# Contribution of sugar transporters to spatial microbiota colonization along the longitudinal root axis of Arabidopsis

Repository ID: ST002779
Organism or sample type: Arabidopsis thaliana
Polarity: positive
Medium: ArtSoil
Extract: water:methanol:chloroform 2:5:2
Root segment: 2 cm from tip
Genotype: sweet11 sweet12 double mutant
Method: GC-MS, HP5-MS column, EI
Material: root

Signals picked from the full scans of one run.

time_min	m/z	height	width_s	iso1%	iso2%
16.97	189.0	3.2e3	2	-	-
16.99	171.1	2.6e3	3	-	-
16.99	372.2	5.8e3	1	38	17
17.05	91.1	4.7e3	2	-	-
17.05	84.1	1.6e4	2	-	-
17.05	72.1	1.5e4	2	-	-
17.05	85.1	1.5e4	2	-	-
17.05	241.1	1.4e4	2	-	-
17.05	109.1	1.3e4	2	-	-
17.05	105.0	1.3e4	2	-	-
17.05	89.0	1.3e4	2	-	-
17.05	61.0	1.2e4	2	8	9
17.05	99.0	1.1e4	2	-	-
17.05	188.1	1.1e4	2	-	-
17.05	112.1	1.1e4	2	-	-
17.05	70.1	1.0e4	2	-	-
17.05	229.1	9.1e3	2	-	-
17.05	93.0	8.4e3	2	-	-
17.05	173.1	8.1e3	2	-	-
17.05	125.1	7.0e3	2	-	-
17.05	157.1	6.4e3	2	-	-
17.05	213.1	6.2e3	2	25	-
17.05	101.0	6.1e3	2	-	-
17.05	107.1	6.1e3	2	-	-
17.05	160.1	6.0e3	2	-	-
17.05	68.1	5.9e3	2	-	-
17.05	123.1	5.8e3	2	-	-
17.05	86.0	4.8e3	2	-	-
17.05	87.0	4.8e3	2	-	-
17.05	339.3	4.5e3	2	-	-
17.05	153.1	4.0e3	2	-	-
17.05	113.0	3.8e3	2	-	-
17.05	189.0	3.3e3	6	-	-
17.05	140.1	2.8e3	2	-	-
17.05	90.0	2.7e3	2	-	-
17.05	88.0	2.6e3	2	-	-
17.05	163.1	2.5e3	2	-	-
17.06	271.2	1.6e4	2	26	18
17.06	215.1	1.2e4	2	-	-
17.06	327.2	1.1e4	2	27	-
17.06	135.1	9.9e3	2	15	25
17.06	311.2	8.1e3	2	34	-
17.06	199.1	7.9e3	2	-	-
17.06	96.1	7.7e3	2	-	-
17.06	285.2	7.4e3	2	30	-
17.06	174.1	7.0e3	2	22	-
17.06	121.1	7.0e3	2	-	-
17.06	154.1	7.0e3	2	-	-
17.06	355.3	6.6e3	2	-	-
17.06	283.2	6.5e3	2	25	-
17.06	115.0	6.3e3	2	-	-
17.06	82.0	6.2e3	2	-	-
17.06	269.2	6.1e3	2	-	-
17.06	223.2	5.5e3	2	-	-
17.06	168.1	4.2e3	2	-	-
17.06	210.2	3.9e3	2	-	-
17.06	110.1	3.8e3	2	-	-
17.06	139.1	3.5e3	2	-	-
17.06	216.1	3.2e3	2	-	-
17.06	167.1	3.2e3	2	-	-
17.06	237.2	2.7e3	2	-	-
17.06	224.1	2.3e3	2	-	-
17.06	325.2	2.2e3	2	-	-
17.06	200.1	2.3e3	3	-	-
17.06	266.2	2.1e3	2	-	-
17.06	161.0	2.0e3	2	-	-
17.07	291.1	8.3e3	2	-	-
17.08	293.0	1.9e3	2	-	-
17.08	292.1	3.4e3	3	-	-
17.09	169.0	3.9e3	3	-	-
17.09	217.1	1.4e4	3	-	-
17.09	204.1	9.6e3	3	-	-
17.09	270.1	9.2e3	2	-	-
17.09	345.1	6.9e3	2	-	-
17.09	305.1	6.6e3	2	-	-
17.09	394.1	5.7e3	2	38	27
17.09	387.1	4.8e3	2	38	-
17.09	433.2	4.4e3	2	-	-
17.09	497.2	4.1e3	2	51	-
17.09	142.0	3.4e3	4	-	-
17.09	205.1	3.3e3	4	-	-
17.09	389.1	3.3e3	2	38	-
17.09	319.1	3.2e3	2	-	-
17.09	231.0	2.8e3	3	-	-
17.09	367.1	2.8e3	2	34	-
17.09	190.0	2.4e3	3	-	-
17.09	434.2	2.4e3	2	41	-
17.09	333.1	2.4e3	3	-	-
17.09	226.1	2.3e3	3	-	-
17.09	280.0	2.1e3	2	-	-
17.10	422.1	1.3e4	2	39	27
17.10	398.1	1.2e4	2	28	15
17.10	255.1	1.2e4	2	28	-
17.10	369.1	1.1e4	2	-	-
17.10	318.1	8.7e3	2	-	-
17.10	230.1	8.1e3	3	-	-
17.10	239.0	7.1e3	2	-	-
17.10	407.1	5.7e3	2	36	-
17.10	181.0	5.0e3	2	-	-
17.10	225.0	5.0e3	3	-	-
